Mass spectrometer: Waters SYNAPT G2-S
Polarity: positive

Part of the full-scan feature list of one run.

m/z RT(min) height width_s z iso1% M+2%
478.267 17.01 6.9e2 2 - - -
434.240 17.02 6.9e2 3 - - -
332.728 17.04 7.5e2 8 - - -
374.757 17.06 9.5e2 3 - - -
478.266 17.06 7.4e2 18 - - -
388.755 17.07 6.4e2 3 - - -
414.956 17.07 6.2e2 1 - - -
450.819 17.10 8.4e2 6 - - -
450.347 17.10 6.5e2 2 - - -
388.254 17.11 1.2e3 22 2 31 -
317.199 17.14 6.7e2 3 - - -
434.243 17.16 6.2e2 2 - - -
332.729 17.16 8.7e2 4 2 37 -
550.333 17.16 8.7e2 13 - - -
433.257 17.17 6.2e2 6 - - -
473.826 17.18 1.1e3 4 2 41 -
395.262 17.18 3.6e3 39 2 53 -
182.191 17.19 1.9e3 7 - - -
588.375 17.22 6.8e2 3 - - -
256.965 17.23 8.7e3 81 - - -
549.332 17.23 2.5e3 21 - - -
414.954 17.23 1.1e3 16 - - -
393.104 17.23 7.7e2 7 - - -
550.319 17.23 6.2e2 7 1 40 -
452.320 17.24 7.0e2 9 - - -
489.408 17.24 1.1e3 16 - - -
434.240 17.27 8.5e2 11 - - -
396.264 17.27 7.1e2 3 - - -
351.057 17.28 7.9e2 21 - - -
199.181 17.28 8.3e2 6 - - -
98.976 17.31 1.1e4 132 - - -
140.003 17.31 2.5e3 100 - - -
257.968 17.31 7.5e2 12 - - -
332.729 17.31 7.1e2 6 - - -
374.256 17.31 1.7e3 32 - - -
388.755 17.31 6.3e2 5 - - -
373.258 17.32 9.3e2 7 - - -
451.320 17.32 6.2e2 3 - - -
473.324 17.33 1.9e3 20 2 66 -
450.344 17.33 9.6e2 6 - - -
